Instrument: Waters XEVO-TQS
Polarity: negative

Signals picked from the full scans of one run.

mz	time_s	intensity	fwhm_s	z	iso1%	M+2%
179.126	195	1.5e7	121	-	-	-
217.155	195	1.1e7	45	-	-	-
216.642	203	1.4e7	24	-	-	-
216.707	203	1.2e7	37	-	-	-
216.899	206	1.6e7	45	-	-	-
217.091	206	1.6e7	45	-	-	-
216.835	206	1.6e7	32	-	-	-
217.027	206	1.5e7	47	-	-	-
216.963	206	1.5e7	24	-	-	-
179.062	206	1.4e7	116	-	-	-
216.771	206	1.3e7	37	-	-	-
216.578	206	1.1e7	24	-	-	-
217.219	206	1.1e7	45	-	-	-
120.866	213	3.7e7	11	-	-	-
120.674	213	2.9e7	13	-	-	-
121.314	213	2.2e7	11	-	-	-
121.378	213	1.4e7	8	-	-	-
120.482	213	1.3e7	11	-	-	-
164.978	216	9.0e7	11	-	-	-
164.850	216	9.0e7	11	-	-	-
164.722	216	8.2e7	11	-	-	-
165.106	216	8.2e7	11	-	-	-
165.042	216	8.1e7	11	-	-	-
164.786	216	8.1e7	11	-	-	-
164.914	216	7.8e7	11	-	-	-
165.170	216	7.7e7	11	-	-	-
164.658	216	7.5e7	11	-	-	-
165.234	216	6.4e7	11	-	-	-
164.593	216	6.1e7	11	-	-	-
164.529	216	5.3e7	11	-	-	-
165.298	216	5.0e7	11	-	-	-
120.930	216	4.2e7	11	-	-	-
164.465	216	3.8e7	11	-	-	-
120.994	216	3.8e7	11	-	-	-
121.058	216	3.8e7	11	-	-	-
121.122	216	3.7e7	11	-	-	-
121.186	216	3.4e7	11	-	-	-
120.738	216	3.4e7	11	-	-	-
120.802	216	3.2e7	11	-	-	-
121.250	216	3.0e7	11	-	-	-
165.362	216	2.9e7	11	-	-	-
120.610	216	2.2e7	11	-	-	-
120.546	216	1.9e7	11	-	-	-
164.401	216	1.8e7	11	-	-	-
165.426	216	1.4e7	11	-	-	-
178.614	237	1.2e7	119	-	-	-
156.975	256	5.4e7	13	-	-	-
156.719	256	5.1e7	8	-	-	-
156.847	256	5.0e7	8	-	-	-
156.655	256	4.5e7	8	-	-	-
156.783	256	4.4e7	8	-	-	-
157.103	256	4.4e7	8	-	-	-
157.167	256	4.2e7	8	-	-	-
156.591	256	3.5e7	8	-	-	-
157.295	256	2.8e7	16	-	-	-
450.814	256	1.9e7	11	-	-	-
59.274	256	1.8e7	282	-	-	-
450.750	256	1.7e7	13	-	-	-
450.686	256	1.7e7	11	-	-	-
450.878	256	1.6e7	18	-	-	-
450.430	256	1.5e7	11	-	-	-
450.558	256	1.4e7	11	-	-	-
450.622	256	1.4e7	11	-	-	-
450.494	256	1.4e7	11	-	-	-
451.134	256	1.3e7	11	-	-	-
450.237	256	1.3e7	11	-	-	-
451.006	256	1.3e7	11	-	-	-
450.942	256	1.2e7	11	-	-	-
450.302	256	1.2e7	11	-	-	-
451.070	256	1.1e7	11	-	-	-
157.359	256	1.1e7	11	-	-	-
450.366	256	1.1e7	11	-	-	-
217.091	269	1.7e7	40	-	-	-
216.835	269	1.5e7	42	-	-	-
217.027	269	1.5e7	40	-	-	-
216.771	269	1.5e7	40	-	-	-
216.707	269	1.3e7	40	-	-	-
216.578	269	1.2e7	37	-	-	-
216.642	269	1.1e7	50	-	-	-
216.963	271	1.7e7	40	-	-	-
216.899	271	1.6e7	40	-	-	-
217.155	271	1.3e7	42	-	-	-
217.219	271	1.2e7	45	-	-	-
305.948	290	2.2e7	8	-	-	-
142.058	290	1.6e7	11	-	-	-
141.866	290	1.5e7	11	-	-	-
142.122	290	1.2e7	11	-	-	-
142.250	290	1.1e7	8	-	-	-
468.673	293	1.3e8	11	-	-	-
468.609	293	1.3e8	11	-	-	-
468.545	293	1.3e8	11	-	-	-
468.417	293	1.3e8	11	-	-	-
386.416	293	1.3e8	11	-	-	-
386.480	293	1.3e8	11	-	-	-
386.544	293	1.3e8	11	-	-	-
386.608	293	1.3e8	11	-	-	-
386.672	293	1.3e8	11	-	-	-
386.736	293	1.3e8	11	-	-	-
386.800	293	1.3e8	11	-	-	-
386.864	293	1.3e8	11	-	-	-
